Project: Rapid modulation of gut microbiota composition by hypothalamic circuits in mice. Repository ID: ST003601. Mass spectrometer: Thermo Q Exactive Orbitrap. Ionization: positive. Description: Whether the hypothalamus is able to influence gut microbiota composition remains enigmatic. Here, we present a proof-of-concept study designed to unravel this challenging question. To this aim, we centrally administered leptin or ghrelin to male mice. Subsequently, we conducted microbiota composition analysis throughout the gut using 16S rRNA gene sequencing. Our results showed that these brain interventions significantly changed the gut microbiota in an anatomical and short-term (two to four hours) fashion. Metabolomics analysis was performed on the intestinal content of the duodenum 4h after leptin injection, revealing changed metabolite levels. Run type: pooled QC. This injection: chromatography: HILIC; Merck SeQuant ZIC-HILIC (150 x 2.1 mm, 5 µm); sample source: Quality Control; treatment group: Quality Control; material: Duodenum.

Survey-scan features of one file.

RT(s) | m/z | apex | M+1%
1517 | 62.0603 | 1.8e5 | -
1517 | 195.9934 | 4.6e4 | -
1523 | 152.0584 | 2.6e4 | -
1526 | 96.0574 | 5.1e4 | -
1526 | 108.0574 | 4.3e4 | -
1526 | 218.9809 | 4.2e4 | -
1526 | 227.9253 | 3.7e4 | -
1526 | 83.0452 | 2.5e4 | -
1533 | 95.0634 | 4.4e4 | -
1536 | 67.0418 | 3.6e5 | -
1536 | 72.0808 | 2.5e5 | -
1539 | 136.0617 | 2.4e5 | -
1539 | 61.0399 | 2.2e5 | -
1539 | 114.0621 | 3.6e4 | -
1539 | 362.8986 | 2.6e4 | -
1542 | 82.0481 | 7.1e5 | -
1542 | 96.0572 | 4.2e4 | -
1542 | 234.9563 | 2.6e4 | -
1549 | 96.0637 | 3.5e5 | -
1549 | 82.0526 | 6.6e4 | -
1552 | 69.0448 | 1.1e5 | -
1552 | 440.3367 | 4.5e4 | -
1555 | 79.9898 | 4.8e5 | -
1555 | 94.0525 | 4.6e5 | 11
1555 | 62.0603 | 1.6e5 | -
1555 | 348.0697 | 3.1e4 | -
1555 | 111.0202 | 2.5e4 | -
1558 | 72.0808 | 2.5e5 | -
1558 | 277.9216 | 9.0e4 | -
1558 | 250.9027 | 7.0e4 | -
1558 | 81.0648 | 4.5e4 | -
1558 | 274.8657 | 2.5e4 | -
1558 | 134.9664 | 2.5e4 | -
1562 | 171.9928 | 3.3e4 | -
1568 | 85.0761 | 3.4e4 | -
1568 | 157.0058 | 2.6e4 | -
1571 | 94.0525 | 4.7e5 | -
1571 | 108.0681 | 4.4e5 | -
1571 | 79.9898 | 4.2e5 | -
1571 | 208.9182 | 1.6e5 | -
1571 | 82.0526 | 6.0e4 | -
1571 | 167.9224 | 5.1e4 | -
1571 | 250.9722 | 4.3e4 | -
1571 | 114.0621 | 3.2e4 | -
1575 | 130.1590 | 9.9e5 | -
1575 | 148.9933 | 6.7e5 | -
1575 | 137.0458 | 4.7e5 | -
1575 | 192.9443 | 3.5e5 | -
1575 | 224.0115 | 1.9e5 | 9
1575 | 81.0425 | 1.2e5 | -
1575 | 180.9897 | 9.9e4 | -
1575 | 267.9623 | 4.3e4 | -
1575 | 183.9745 | 2.6e4 | -
1578 | 83.0581 | 4.1e5 | -
1578 | 72.0808 | 2.6e5 | -
1578 | 240.9434 | 6.4e4 | -
1578 | 96.0573 | 4.8e4 | -
1581 | 79.9898 | 4.6e5 | -
1581 | 83.0799 | 1.3e5 | -
1581 | 293.8956 | 6.1e4 | -
1584 | 82.0481 | 7.2e5 | -
1597 | 130.1590 | 8.6e5 | -
1597 | 60.0447 | 2.4e5 | -
1597 | 252.8997 | 3.0e4 | -
1600 | 61.0399 | 2.3e5 | -
1600 | 81.0250 | 5.6e4 | -
1600 | 108.0574 | 3.8e4 | -
1610 | 130.1590 | 8.6e5 | -
1610 | 90.0549 | 8.5e5 | -
1610 | 116.0705 | 6.5e5 | -
1610 | 79.0291 | 5.6e5 | -
1610 | 88.0756 | 5.5e5 | -
1610 | 108.0681 | 5.2e5 | -
1610 | 137.0457 | 5.0e5 | -
1610 | 83.0803 | 1.8e5 | -
1610 | 62.0603 | 1.6e5 | -
1610 | 199.9171 | 5.0e4 | -
1610 | 84.0442 | 2.6e4 | -
1613 | 96.0573 | 6.1e4 | -
1613 | 183.8965 | 2.5e4 | -
1623 | 96.0636 | 4.3e5 | -
1623 | 257.9336 | 3.9e4 | -
1623 | 266.8765 | 3.5e4 | -
1623 | 223.8838 | 2.9e4 | -
1626 | 61.0399 | 2.2e5 | -
1626 | 165.9254 | 1.6e5 | -
1626 | 95.0355 | 2.8e4 | -
1626 | 224.8920 | 2.6e4 | -
1629 | 90.0549 | 7.7e5 | -
1629 | 67.0419 | 3.9e5 | -
1633 | 132.1018 | 1.2e6 | -
1633 | 116.0705 | 7.2e5 | -
1633 | 79.0291 | 5.9e5 | -
1633 | 94.0525 | 5.3e5 | -
1633 | 83.0403 | 1.8e5 | -
1633 | 181.8992 | 5.5e4 | -
1636 | 88.0756 | 5.1e5 | -
1636 | 72.0808 | 2.6e5 | -
1636 | 82.0526 | 6.2e4 | -
1645 | 81.0646 | 5.6e4 | -
1645 | 334.8212 | 2.9e4 | -
1652 | 96.0636 | 4.5e5 | 4
1652 | 232.9884 | 3.4e4 | -
1655 | 146.9803 | 8.5e5 | -
1655 | 84.0574 | 6.3e5 | -
1655 | 108.0681 | 5.8e5 | -
1655 | 83.0578 | 5.4e5 | -
1655 | 137.0457 | 4.5e5 | -
1655 | 67.0418 | 4.5e5 | -
1655 | 83.0398 | 2.6e5 | -
1655 | 66.0340 | 2.5e5 | -
1655 | 76.0393 | 2.3e5 | -
1655 | 241.0016 | 2.0e5 | -
1655 | 82.0526 | 8.6e4 | -
1655 | 247.8467 | 5.8e4 | -
1655 | 164.9672 | 4.3e4 | -
1655 | 307.8023 | 3.1e4 | -
1655 | 114.0619 | 2.7e4 | -
1665 | 84.0807 | 1.1e6 | -
1665 | 83.0799 | 1.8e5 | -
1668 | 130.1590 | 7.3e5 | -
1668 | 84.0574 | 6.7e5 | -
1668 | 94.0525 | 5.5e5 | -
1668 | 61.0399 | 3.0e5 | -
1668 | 72.0808 | 2.9e5 | -
1671 | 62.0603 | 1.8e5 | -
1671 | 131.5334 | 2.8e4 | -
1674 | 83.0805 | 2.2e5 | -
1678 | 90.0549 | 8.6e5 | -
1678 | 108.0681 | 5.9e5 | -
1678 | 88.0756 | 4.9e5 | -
1678 | 81.0640 | 5.8e4 | -
1681 | 107.9667 | 1.1e6 | -
1681 | 83.0580 | 5.2e5 | -
1681 | 96.0574 | 7.3e4 | -
1681 | 183.9887 | 6.6e4 | -
1681 | 308.8576 | 3.7e4 | -
1681 | 328.9147 | 3.2e4 | -
1681 | 95.0851 | 2.6e4 | -
1684 | 132.0767 | 1.8e5 | -
1684 | 101.0790 | 1.6e5 | -
1684 | 141.9581 | 8.0e4 | -
1684 | 134.0447 | 2.9e4 | -
1684 | 89.5066 | 2.5e4 | -
1687 | 84.0573 | 7.2e5 | -
1687 | 123.0552 | 5.5e5 | -
1687 | 138.9952 | 1.3e5 | -
1687 | 95.0636 | 6.4e4 | -
1687 | 335.8763 | 2.9e4 | -
1694 | 90.0549 | 9.8e5 | -
1694 | 83.0581 | 7.4e5 | -
1694 | 60.0447 | 5.4e5 | -
1694 | 83.0799 | 1.7e5 | -
1694 | 61.0287 | 1.1e5 | -
1697 | 94.0525 | 5.4e5 | -
1697 | 96.0637 | 5.3e5 | -
1697 | 79.9898 | 3.9e5 | -
1697 | 82.0527 | 8.6e4 | -
1697 | 81.0251 | 7.0e4 | -
1697 | 211.9874 | 3.7e4 | -
1697 | 201.8649 | 3.0e4 | -
1697 | 229.9543 | 2.7e4 | -
1700 | 116.0705 | 9.1e5 | -
1700 | 137.0457 | 5.5e5 | -
1700 | 67.0418 | 4.5e5 | 7
1700 | 62.0603 | 1.7e5 | -
1703 | 180.0217 | 3.6e4 | -
1703 | 318.8861 | 3.2e4 | -
1707 | 79.0291 | 6.4e5 | -
1707 | 199.9752 | 3.2e5 | -
1707 | 232.9114 | 1.4e5 | -
1707 | 189.8882 | 5.4e4 | -
1707 | 191.9620 | 4.1e4 | -
1707 | 81.0503 | 2.6e4 | -
1707 | 341.9231 | 2.6e4 | -
1710 | 82.0481 | 9.1e5 | -
1710 | 107.9667 | 8.6e5 | -
1710 | 108.0681 | 6.6e5 | -
1710 | 88.0756 | 4.7e5 | -
1710 | 213.9827 | 4.6e5 | 5
1710 | 72.0808 | 3.3e5 | 7
1710 | 136.0617 | 2.9e5 | -
1710 | 81.0474 | 1.6e5 | -
1710 | 174.9532 | 1.2e5 | -
1710 | 84.0442 | 6.0e4 | -
1710 | 249.8436 | 4.7e4 | -
1710 | 131.9293 | 3.0e4 | -
1710 | 170.9608 | 2.5e4 | -
1713 | 83.0394 | 2.2e5 | -
1713 | 60.0810 | 1.8e5 | -
1713 | 144.0807 | 2.7e4 | -
1719 | 84.0573 | 8.6e5 | -
1719 | 61.0399 | 2.4e5 | -
1723 | 116.0705 | 1.0e6 | -
1723 | 130.1590 | 7.6e5 | -
1723 | 83.0804 | 3.5e5 | -
1723 | 96.0574 | 7.1e4 | -
1723 | 205.8622 | 3.9e4 | -
1723 | 355.3395 | 2.9e4 | -
1723 | 154.0610 | 2.7e4 | -
